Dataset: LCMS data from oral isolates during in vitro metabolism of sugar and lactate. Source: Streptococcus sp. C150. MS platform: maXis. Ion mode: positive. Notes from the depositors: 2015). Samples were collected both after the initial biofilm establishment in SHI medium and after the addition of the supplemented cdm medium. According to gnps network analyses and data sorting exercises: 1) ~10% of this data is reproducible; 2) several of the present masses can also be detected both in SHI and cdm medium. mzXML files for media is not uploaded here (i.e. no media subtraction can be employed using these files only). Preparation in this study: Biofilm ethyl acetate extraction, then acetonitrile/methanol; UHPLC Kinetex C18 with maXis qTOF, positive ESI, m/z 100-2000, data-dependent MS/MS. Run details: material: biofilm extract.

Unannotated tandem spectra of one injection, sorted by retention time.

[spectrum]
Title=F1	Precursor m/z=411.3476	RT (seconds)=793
peak_mz, Abund
411.344, 100
161.076, 23
175.115, 16
106.076, 12
150.130, 12
158.962, 12
184.130, 12
184.887, 12
243.940, 12
216.923, 11
345.347, 11
409.263, 11
129.984, 10
270.978, 9
319.299, 9
330.024, 9
409.416, 9
343.128, 9
275.892, 8
372.139, 7
184.073, 7
365.005, 7
393.301, 7
409.779, 6
246.952, 5

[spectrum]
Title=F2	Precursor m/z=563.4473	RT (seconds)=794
peak_mz, Abund
563.443, 100
195.101, 50
561.414, 12
561.274, 11
560.384, 10
187.145, 9
158.964, 9
228.758, 9
149.137, 9
561.519, 9
561.325, 9
274.255, 8
275.120, 8
183.059, 8
479.370, 8
159.117, 8
159.967, 8
193.822, 8
196.102, 7
204.183, 7
226.952, 7
310.310, 7
226.135, 7
362.922, 7
282.295, 7
413.267, 7
105.072, 7
241.163, 7

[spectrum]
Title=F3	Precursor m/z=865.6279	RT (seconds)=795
peak_mz, Abund
865.620, 100
244.174, 5
327.214, 5
366.338, 5
135.010, 4
108.973, 4
726.555, 4
736.905, 4
357.810, 4
731.389, 4
861.643, 4
321.997, 3
576.482, 3
819.440, 3
459.322, 3
380.098, 3
524.831, 3
527.140, 3
530.369, 3
531.417, 3
685.595, 3
452.854, 3
551.495, 3
737.116, 3
740.486, 3
835.665, 3
320.859, 3
492.323, 3

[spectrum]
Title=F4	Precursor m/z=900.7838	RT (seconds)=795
peak_mz, Abund
563.444, 100
564.444, 48
195.100, 29
565.456, 14
196.103, 10
361.320, 8
360.326, 8
566.451, 5
318.187, 3
271.231, 3
258.007, 3
560.515, 3
563.385, 3
562.934, 3
236.125, 3
369.355, 3
898.589, 3
836.672, 3
563.329, 2
625.519, 2
567.426, 2
898.513, 2
472.899, 2
582.451, 2
300.123, 2
745.460, 2
380.859, 2
146.982, 2

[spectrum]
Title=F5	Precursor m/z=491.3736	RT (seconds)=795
peak_mz, Abund
491.367, 100
360.326, 44
362.338, 33
414.315, 29
177.159, 28
431.359, 27
226.952, 26
487.922, 23
489.268, 23
234.178, 22
489.343, 22
242.287, 22
150.196, 22
489.655, 22
239.242, 21
338.333, 21
270.985, 21
450.367, 21
473.328, 20
270.314, 19
443.350, 19
339.341, 19
218.950, 19
239.134, 18
424.087, 17
453.788, 16
489.386, 15
447.327, 15

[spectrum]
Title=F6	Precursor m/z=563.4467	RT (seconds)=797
peak_mz, Abund
563.442, 100
226.953, 19
195.099, 17
173.077, 9
362.932, 8
158.966, 7
561.396, 6
150.130, 5
429.291, 5
281.299, 5
147.113, 5
206.187, 5
548.545, 5
495.283, 5
173.101, 5
245.946, 5
273.250, 5
275.092, 5
560.392, 5
174.077, 5
427.882, 5
481.214, 5
497.299, 5
525.300, 4
195.062, 4
157.083, 4
235.098, 4
255.090, 4

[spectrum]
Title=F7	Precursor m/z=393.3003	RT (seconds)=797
peak_mz, Abund
393.298, 100
149.028, 19
167.037, 14
184.070, 10
339.297, 10
159.984, 10
207.931, 8
391.314, 8
281.166, 8
187.156, 8
273.257, 8
275.132, 7
337.331, 7
151.026, 7
351.256, 7
160.035, 7
333.973, 7
241.918, 7
141.982, 6
180.951, 6
330.983, 6
189.039, 6
335.178, 6
378.005, 6
227.063, 6
324.968, 6
379.318, 6
353.213, 4

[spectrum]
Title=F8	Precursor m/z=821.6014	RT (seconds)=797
peak_mz, Abund
821.593, 100
755.593, 14
184.075, 12
481.358, 12
753.574, 11
267.120, 11
818.580, 11
218.923, 10
571.526, 10
550.790, 10
604.431, 10
522.317, 9
205.191, 9
421.177, 9
168.960, 9
431.334, 8
466.399, 8
146.994, 8
417.916, 8
480.355, 8
203.181, 8
507.375, 8
785.576, 8
547.465, 8
551.504, 8
806.434, 8
227.961, 8
437.215, 8

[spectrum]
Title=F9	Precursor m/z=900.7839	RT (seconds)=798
peak_mz, Abund
563.443, 100
564.446, 52
195.098, 33
565.442, 17
360.322, 7
226.954, 7
167.973, 5
832.581, 5
867.530, 5
144.043, 5
150.128, 5
173.075, 4
153.169, 4
649.517, 4
161.131, 4
304.263, 4
566.386, 4
610.469, 4
834.603, 4
808.759, 4
766.956, 4
767.789, 4
723.504, 4
336.929, 4
413.275, 4
775.556, 4
196.102, 4
749.470, 4

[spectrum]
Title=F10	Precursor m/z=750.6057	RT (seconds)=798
peak_mz, Abund
413.268, 100
414.272, 64
189.015, 11
747.510, 10
146.983, 9
294.867, 9
411.254, 9
149.134, 8
185.995, 8
369.250, 8
302.143, 8
613.901, 8
301.144, 7
391.905, 7
600.874, 7
133.102, 7
685.605, 7
180.895, 7
414.761, 7
707.512, 7
120.966, 7
542.479, 7
610.558, 7
627.542, 7
747.602, 7
130.066, 7
610.513, 7
171.007, 6

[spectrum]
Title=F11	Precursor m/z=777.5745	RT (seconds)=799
peak_mz, Abund
777.566, 100
184.076, 18
774.533, 18
146.982, 13
597.484, 13
773.588, 9
440.329, 8
773.531, 7
136.004, 7
158.964, 7
625.867, 7
775.521, 7
241.964, 7
505.351, 7
121.104, 7
294.311, 7
168.146, 7
194.116, 7
774.603, 7
185.079, 6
542.479, 6
726.590, 6
486.836, 6
702.550, 6
226.955, 6
618.466, 6
622.898, 6
430.929, 6

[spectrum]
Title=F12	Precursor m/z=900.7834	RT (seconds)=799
peak_mz, Abund
563.441, 100
564.443, 46
195.099, 33
158.965, 19
226.952, 17
625.895, 14
556.859, 13
270.986, 13
806.892, 11
746.536, 11
240.969, 11
559.502, 10
565.430, 10
135.005, 10
268.974, 10
354.962, 10
835.699, 10
361.327, 10
367.073, 10
609.894, 10
832.578, 10
366.128, 10
733.538, 10
760.862, 9
219.914, 9
760.017, 9
146.986, 9
446.834, 9

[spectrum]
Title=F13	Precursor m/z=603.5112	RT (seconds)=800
peak_mz, Abund
603.506, 100
563.439, 22
107.969, 9
564.453, 9
600.480, 8
374.843, 6
561.344, 6
107.089, 5
173.075, 5
313.166, 5
252.184, 5
396.911, 5
420.353, 5
158.972, 5
485.397, 5
150.123, 5
135.001, 4
379.915, 4
400.948, 4
509.871, 4
533.382, 4
587.375, 4
329.956, 4
171.005, 4
250.175, 4
409.336, 4
467.983, 4
270.046, 4

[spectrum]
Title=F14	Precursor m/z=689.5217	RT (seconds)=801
peak_mz, Abund
689.519, 100
687.456, 12
687.133, 9
135.003, 6
686.794, 5
549.480, 5
217.112, 4
687.791, 4
542.128, 4
280.259, 4
107.968, 4
686.447, 3
163.141, 3
619.409, 3
420.875, 3
150.130, 3
486.911, 3
216.949, 3
254.243, 3
363.252, 3
645.436, 3
686.132, 3
687.358, 3
216.914, 3
341.210, 3
380.944, 3
495.424, 3
148.962, 3

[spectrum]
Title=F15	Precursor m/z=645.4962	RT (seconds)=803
peak_mz, Abund
645.490, 100
643.386, 5
441.842, 4
643.473, 4
302.950, 4
355.221, 4
252.058, 3
428.837, 3
641.883, 3
642.454, 3
541.410, 3
579.429, 3
642.624, 3
173.080, 3
200.957, 3
572.861, 3
330.842, 3
345.162, 3
345.210, 3
437.873, 3
132.990, 3
158.965, 3
294.868, 3
382.865, 3
367.211, 3
641.422, 3
244.980, 3
642.509, 3

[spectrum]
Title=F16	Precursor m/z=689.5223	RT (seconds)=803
peak_mz, Abund
689.519, 100
687.471, 29
687.800, 27
687.130, 25
686.421, 21
549.482, 19
398.266, 18
686.791, 17
671.969, 15
158.964, 14
200.948, 14
431.917, 14
516.973, 14
687.613, 14
184.069, 14
226.951, 13
455.916, 13
336.941, 13
685.793, 13
686.636, 12
271.982, 12
401.945, 12
451.174, 12
185.082, 12
321.105, 12
687.889, 12
227.955, 11
416.863, 11

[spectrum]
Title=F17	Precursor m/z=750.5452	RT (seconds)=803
peak_mz, Abund
750.535, 100
184.073, 49
445.282, 34
748.565, 34
146.979, 32
129.989, 30
746.482, 27
158.967, 27
174.087, 20
577.533, 20
595.457, 20
748.519, 20
139.113, 19
179.184, 19
268.961, 19
226.959, 19
336.919, 19
430.925, 18
588.538, 18
270.980, 17
462.874, 16
694.356, 16
173.075, 16
477.328, 16
502.331, 16
686.439, 16
227.955, 16
265.963, 16

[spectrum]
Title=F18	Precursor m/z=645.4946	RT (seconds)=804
peak_mz, Abund
645.489, 100
643.424, 11
474.806, 9
361.218, 9
625.265, 7
509.979, 7
245.158, 7
362.931, 7
281.266, 7
357.206, 7
407.864, 6
533.212, 6
560.312, 6
512.819, 6
642.920, 6
327.124, 6
562.179, 5
379.923, 5
642.505, 5
226.951, 5
438.940, 5
602.916, 5
613.409, 5
642.569, 5
601.509, 5
627.502, 5
134.999, 5
182.892, 5

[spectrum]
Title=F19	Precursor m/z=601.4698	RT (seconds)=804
peak_mz, Abund
601.465, 100
511.384, 8
512.378, 8
328.887, 7
456.129, 6
174.957, 6
324.201, 6
257.241, 6
276.183, 6
457.337, 6
535.448, 6
257.151, 6
510.367, 6
326.905, 6
567.431, 5
549.385, 5
568.434, 5
158.962, 5
270.877, 5
434.249, 5
531.362, 5
598.436, 5
394.892, 5
310.906, 5
270.971, 5
563.444, 5
276.961, 5
405.840, 5

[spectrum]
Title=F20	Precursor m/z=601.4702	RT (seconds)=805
peak_mz, Abund
601.463, 100
563.438, 11
270.982, 7
302.185, 6
144.141, 6
226.955, 6
568.451, 6
511.373, 6
129.987, 6
200.960, 5
227.949, 5
598.887, 5
513.380, 5
599.330, 5
512.385, 5
272.964, 5
430.913, 5
524.430, 5
269.007, 5
362.918, 5
599.454, 5
457.320, 4
219.180, 4
281.143, 4
545.428, 4
598.419, 4
216.920, 4
276.954, 4

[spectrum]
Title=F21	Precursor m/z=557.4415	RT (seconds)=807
peak_mz, Abund
557.441, 100
555.412, 7
287.968, 6
364.277, 6
353.919, 5
195.102, 5
216.927, 5
294.933, 5
489.995, 4
260.170, 4
135.001, 4
200.956, 4
265.970, 4
420.870, 4
423.747, 4
226.968, 4
524.335, 4
422.883, 4
442.969, 4
517.372, 4
161.016, 4
227.949, 4
268.968, 4
270.982, 4
362.922, 4
352.900, 3
489.040, 3
354.890, 3

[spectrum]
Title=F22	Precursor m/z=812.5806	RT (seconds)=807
peak_mz, Abund
150.128, 100
184.073, 25
151.130, 16
810.584, 4
796.678, 4
270.975, 4
226.953, 4
810.515, 3
134.096, 3
135.104, 3
264.266, 3
791.546, 3
809.592, 2
200.952, 2
498.845, 2
150.077, 2
809.496, 2
667.479, 2
120.962, 2
797.009, 2
608.878, 2
185.993, 2
243.935, 2
641.846, 2
124.999, 2
677.284, 2
146.984, 2
185.072, 2

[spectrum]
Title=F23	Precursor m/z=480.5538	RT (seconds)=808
peak_mz, Abund
480.548, 100
478.342, 19
256.979, 15
134.835, 14
283.001, 11
352.900, 11
446.343, 11
477.355, 11
218.918, 10
267.286, 9
371.165, 9
477.312, 9
353.337, 8
230.021, 7
135.027, 6
350.314, 6
363.893, 5

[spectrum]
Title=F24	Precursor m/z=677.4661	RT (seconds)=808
peak_mz, Abund
200.951, 100
135.000, 85
404.921, 72
496.271, 65
675.485, 56
675.436, 56
195.100, 55
359.233, 54
408.898, 53
247.834, 50
525.333, 50
212.099, 49
472.898, 49
163.070, 47
421.229, 46
183.148, 45
243.155, 45
227.127, 44
184.982, 43
468.362, 43
557.170, 43
476.864, 42
663.451, 42
336.921, 41
271.923, 40
327.276, 40
505.342, 40
279.231, 39

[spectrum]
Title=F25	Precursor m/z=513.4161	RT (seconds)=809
peak_mz, Abund
513.413, 100
510.565, 25
226.950, 15
511.389, 12
380.941, 9
176.028, 9
385.190, 9
306.900, 8
311.012, 8
283.326, 8
254.284, 8
510.335, 8
511.297, 7
343.921, 7
397.806, 7
232.105, 6
469.897, 6
292.971, 6
309.981, 6
332.187, 6
379.881, 6
439.482, 6
455.314, 6
252.877, 6
362.941, 6
194.152, 5
310.833, 5
151.149, 5

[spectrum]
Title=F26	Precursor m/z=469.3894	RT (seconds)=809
peak_mz, Abund
469.388, 100
466.533, 16
265.959, 6
467.536, 5
467.333, 4
354.835, 4
384.140, 4
158.969, 4
404.911, 4
163.096, 3
426.352, 3
132.967, 3
242.275, 3
257.222, 3
245.953, 3
403.231, 3
111.115, 3
200.946, 3
350.291, 3
198.180, 3
226.950, 3
467.273, 3
270.982, 2
314.990, 2
298.863, 2
396.248, 2
427.347, 2
205.072, 2

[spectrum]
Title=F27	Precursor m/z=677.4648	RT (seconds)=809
peak_mz, Abund
677.460, 100
489.353, 11
211.097, 8
505.349, 8
404.913, 7
195.097, 6
227.130, 5
421.224, 5
110.103, 4
490.368, 4
371.226, 4
467.382, 4
663.455, 4
360.243, 4
205.100, 4
474.939, 4
675.432, 4
125.093, 4
200.957, 4
400.255, 4
197.111, 3
239.236, 3
181.107, 3
135.001, 3
158.962, 3
495.265, 3
171.100, 3
537.887, 3

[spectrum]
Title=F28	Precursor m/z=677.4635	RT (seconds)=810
peak_mz, Abund
677.458, 100
489.362, 13
421.217, 12
506.357, 9
195.099, 7
574.305, 6
607.410, 6
483.371, 6
505.349, 6
404.914, 6
674.556, 6
211.097, 6
200.955, 5
256.169, 5
267.172, 5
495.270, 5
135.007, 5
571.438, 5
438.286, 5
472.898, 5
95.084, 4
189.108, 4
242.188, 4
166.134, 4
244.165, 4
197.119, 4
229.086, 4
233.168, 4

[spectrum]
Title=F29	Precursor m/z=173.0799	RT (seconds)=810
peak_mz, Abund
173.079, 100
159.092, 14
171.101, 14
130.966, 13
135.098, 10
145.072, 8

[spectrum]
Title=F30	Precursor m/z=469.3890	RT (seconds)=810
peak_mz, Abund
469.386, 100
466.534, 14
467.542, 12
265.961, 8
200.955, 6
251.174, 6
271.318, 5
467.338, 5
209.130, 5
226.965, 4
236.905, 4
228.957, 4
465.532, 4
332.172, 4
437.386, 4
129.984, 4
425.338, 3
335.164, 3
405.364, 3
430.917, 3
407.201, 3
466.473, 3
461.975, 3

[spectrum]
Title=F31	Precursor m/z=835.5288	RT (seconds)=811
peak_mz, Abund
173.079, 100
184.075, 23
226.951, 6
685.427, 6
124.998, 5
146.984, 5
174.083, 5
832.572, 5
175.118, 4
774.557, 4
430.911, 4
484.319, 4
654.598, 3
784.779, 3
577.510, 3
686.455, 3
833.569, 3
431.918, 3
98.983, 3
276.060, 3
135.110, 3
175.084, 3
176.146, 3
347.236, 3
630.577, 3
700.790, 3
701.475, 3
773.514, 3

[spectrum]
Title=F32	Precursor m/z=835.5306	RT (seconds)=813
peak_mz, Abund
173.079, 100
184.074, 19
174.082, 8
685.428, 7
226.954, 5
833.581, 4
832.582, 4
175.083, 3
686.439, 3
776.577, 3
687.434, 3
175.123, 3
630.558, 3
536.420, 2
135.006, 2
610.922, 2
831.600, 2
689.767, 2
294.932, 2
185.072, 2
227.954, 2
322.891, 2
702.878, 2
319.317, 2
772.525, 2
635.885, 2
174.949, 2
124.996, 2

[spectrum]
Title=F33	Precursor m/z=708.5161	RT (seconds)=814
peak_mz, Abund
663.454, 100
495.266, 88
708.510, 79
551.328, 68
184.071, 60
496.268, 53
439.202, 42
552.335, 35
185.079, 31
664.460, 31
607.389, 29
440.208, 20
289.181, 19
608.381, 19
665.458, 18
564.534, 18
681.178, 17
135.005, 16
561.311, 16
186.074, 16
601.919, 15
565.551, 15
210.110, 15
387.176, 15
261.001, 14
203.172, 14
450.823, 14
218.930, 14

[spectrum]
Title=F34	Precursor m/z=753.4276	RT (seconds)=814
peak_mz, Abund
685.437, 100
686.437, 54
184.072, 23
751.538, 16
216.923, 14
613.551, 13
687.439, 12
200.951, 12
575.818, 10
120.965, 10
750.531, 10
298.044, 9
610.516, 9
692.409, 9
226.951, 9
259.178, 8
173.158, 8
571.520, 8
249.140, 8
525.839, 8
728.152, 8
478.860, 8
261.220, 7
590.567, 7
176.987, 7
467.290, 7
617.501, 7
644.025, 7

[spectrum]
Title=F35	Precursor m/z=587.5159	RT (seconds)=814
peak_mz, Abund
250.178, 100
251.185, 27
587.519, 18
151.131, 8
282.951, 8
585.457, 7
149.952, 7
584.416, 7
517.276, 6
585.403, 6
226.949, 6
200.949, 6
307.323, 6
561.377, 6
423.922, 6
135.001, 5
573.060, 5
311.942, 5
519.274, 5
270.975, 5
252.933, 5
516.412, 5
315.004, 4
564.101, 4
300.809, 4
232.912, 4
548.965, 4
410.843, 4

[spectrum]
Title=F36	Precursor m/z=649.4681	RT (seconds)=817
peak_mz, Abund
649.464, 100
647.436, 56
195.094, 30
282.269, 17
109.102, 17
385.178, 17
646.038, 17
361.252, 16
239.239, 15
209.136, 15
269.219, 14
375.938, 14
270.976, 14
581.961, 14
391.209, 14
107.966, 14
447.914, 14
490.369, 13
158.959, 13
171.138, 13
467.359, 13
226.949, 13
325.162, 13
584.307, 13
646.959, 13
393.227, 12
605.327, 12
243.935, 12

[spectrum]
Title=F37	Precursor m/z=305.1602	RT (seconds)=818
peak_mz, Abund
161.023, 100
175.155, 98
265.081, 95
91.056, 75
124.072, 73
303.151, 71
263.163, 62

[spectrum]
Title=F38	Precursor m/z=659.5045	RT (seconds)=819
peak_mz, Abund
495.266, 100
439.204, 35
551.329, 26
659.495, 25
607.386, 23
291.158, 20
292.160, 11
150.128, 11
383.138, 11
226.952, 10
327.073, 9
357.231, 9
657.412, 8
315.188, 8
657.547, 7
301.227, 7
363.170, 7
283.162, 7
657.478, 7
161.127, 7
347.926, 7
435.299, 6
554.177, 6
184.887, 6
594.768, 6
384.155, 6
525.364, 6
618.189, 6

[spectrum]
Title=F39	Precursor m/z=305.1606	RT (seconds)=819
peak_mz, Abund
305.157, 100
212.241, 12
151.029, 8
236.982, 7
267.208, 7
265.078, 7
216.908, 6

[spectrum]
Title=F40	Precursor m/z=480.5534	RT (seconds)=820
peak_mz, Abund
480.548, 100
441.294, 14
478.333, 13
443.308, 11
226.955, 11
270.301, 11
268.997, 10
420.292, 10
228.231, 9
284.291, 9
228.261, 8
256.261, 8
236.155, 8
132.985, 8
285.292, 8
368.405, 7
264.269, 7
415.004, 7
422.968, 7
276.951, 7
277.895, 7
275.086, 7
141.163, 6
229.243, 6
437.348, 6
263.044, 6
218.924, 6
260.944, 6

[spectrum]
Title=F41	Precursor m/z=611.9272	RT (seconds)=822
peak_mz, Abund
474.927, 100
611.925, 73
336.929, 60
283.259, 42
341.180, 39
338.967, 38
478.845, 37
460.974, 36
343.224, 35
135.007, 34
312.962, 34
200.948, 34
270.994, 34
400.960, 33
472.899, 33
388.858, 32
303.841, 31
150.135, 30
376.930, 29
216.926, 28
609.410, 28
320.332, 28
473.908, 28
255.234, 27
498.307, 27
327.092, 27
476.416, 26
568.416, 25

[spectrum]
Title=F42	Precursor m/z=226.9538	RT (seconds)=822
peak_mz, Abund
213.110, 100
126.966, 99
197.101, 88
183.100, 82
225.196, 82
118.969, 80
134.959, 80
130.951, 77
158.967, 67
212.125, 64
186.087, 62
185.206, 59
225.136, 55
167.139, 42

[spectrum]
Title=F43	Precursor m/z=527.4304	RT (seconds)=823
peak_mz, Abund
527.426, 100
525.377, 17
129.987, 13
525.456, 13
184.898, 12
260.960, 12
392.943, 11
480.530, 11
478.516, 11
485.345, 11
265.983, 10
467.423, 10
515.350, 10
256.273, 10
512.224, 10
188.031, 9
237.089, 9
200.960, 9
441.298, 8
326.890, 8
405.299, 8
489.493, 8
286.298, 8
347.377, 8
291.882, 8
525.643, 8
525.273, 7
388.860, 7

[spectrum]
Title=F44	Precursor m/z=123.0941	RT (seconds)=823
peak_mz, Abund
123.091, 100
121.090, 53
94.064, 52
105.953, 36

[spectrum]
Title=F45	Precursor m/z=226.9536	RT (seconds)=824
peak_mz, Abund
225.139, 100
181.152, 78
97.108, 67
163.959, 63
102.931, 61
100.973, 59
112.950, 59
185.109, 59
225.211, 59
111.120, 57
199.133, 57
114.955, 54
211.129, 54
158.964, 52
212.128, 50
184.202, 49
224.999, 39

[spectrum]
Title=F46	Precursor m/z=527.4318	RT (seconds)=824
peak_mz, Abund
527.429, 100
525.382, 10
391.906, 8
135.003, 7
186.998, 7
441.303, 6
285.172, 6
226.950, 6
370.912, 6
524.608, 6
420.876, 6
243.941, 5
358.047, 5
506.538, 5
170.966, 5
456.839, 5
482.516, 5
392.272, 5
480.517, 5
525.419, 4
326.891, 4
461.342, 4
506.403, 4
507.523, 4
518.839, 4
392.213, 4
481.512, 4
488.467, 4

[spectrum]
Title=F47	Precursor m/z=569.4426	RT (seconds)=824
peak_mz, Abund
362.931, 100
226.957, 78
430.920, 75
158.964, 35
245.114, 35
567.904, 31
287.100, 31
201.090, 30
270.979, 29
256.963, 28
304.896, 28
150.125, 27
282.151, 26
121.062, 25
527.031, 25
311.285, 24
383.200, 24
341.107, 23
522.554, 23
128.947, 22
566.619, 22
398.962, 22
242.922, 21
313.329, 21
503.939, 21
506.551, 21
433.263, 20
453.761, 20

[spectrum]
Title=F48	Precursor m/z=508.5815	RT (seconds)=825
peak_mz, Abund
508.579, 100
270.988, 14
255.281, 10
283.306, 9
282.308, 9
489.523, 9
200.957, 9
135.002, 8
313.318, 8
244.980, 7
335.824, 7
506.322, 7
256.266, 7
492.548, 7
255.937, 6
270.320, 6
229.101, 6
328.930, 6
491.480, 6
313.346, 6
315.001, 6
254.280, 6
226.957, 5
243.937, 5
268.296, 5
465.366, 5
286.309, 5
437.977, 5

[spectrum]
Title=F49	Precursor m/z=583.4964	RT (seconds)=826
peak_mz, Abund
583.490, 100
158.964, 23
226.954, 18
303.217, 14
521.581, 13
566.491, 13
244.986, 12
117.095, 11
243.940, 11
285.205, 11
150.125, 11
208.003, 11
285.276, 11
462.951, 11
228.200, 10
216.923, 10
298.151, 10
430.917, 10
109.096, 10
382.328, 10
308.888, 9
522.613, 9
175.959, 9
297.189, 9
581.246, 9
362.932, 9
536.577, 9
252.930, 8

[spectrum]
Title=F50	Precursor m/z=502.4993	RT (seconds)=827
peak_mz, Abund
502.498, 100
463.352, 35
320.855, 19
465.352, 16
227.027, 14
280.046, 13
499.352, 13
499.387, 12
379.310, 12
171.946, 11
184.889, 11
299.007, 11
464.348, 11
500.508, 11
500.255, 10
244.849, 10
320.161, 10
333.090, 10
499.307, 10
185.884, 9
459.318, 9
169.045, 9
252.877, 9
391.228, 9
500.468, 9
148.938, 8
399.244, 8
461.256, 8

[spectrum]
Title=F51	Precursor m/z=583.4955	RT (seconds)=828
peak_mz, Abund
583.490, 100
581.461, 19
283.262, 12
226.943, 11
362.929, 11
168.082, 10
243.956, 10
321.236, 10
457.400, 10
222.157, 9
135.004, 9
399.287, 9
316.238, 9
379.915, 9
581.357, 9
313.138, 9
546.980, 9
297.185, 9
580.438, 8
303.195, 8
146.909, 8
517.095, 8
256.229, 8
228.192, 8
447.912, 8
176.067, 7
265.970, 7
287.235, 7
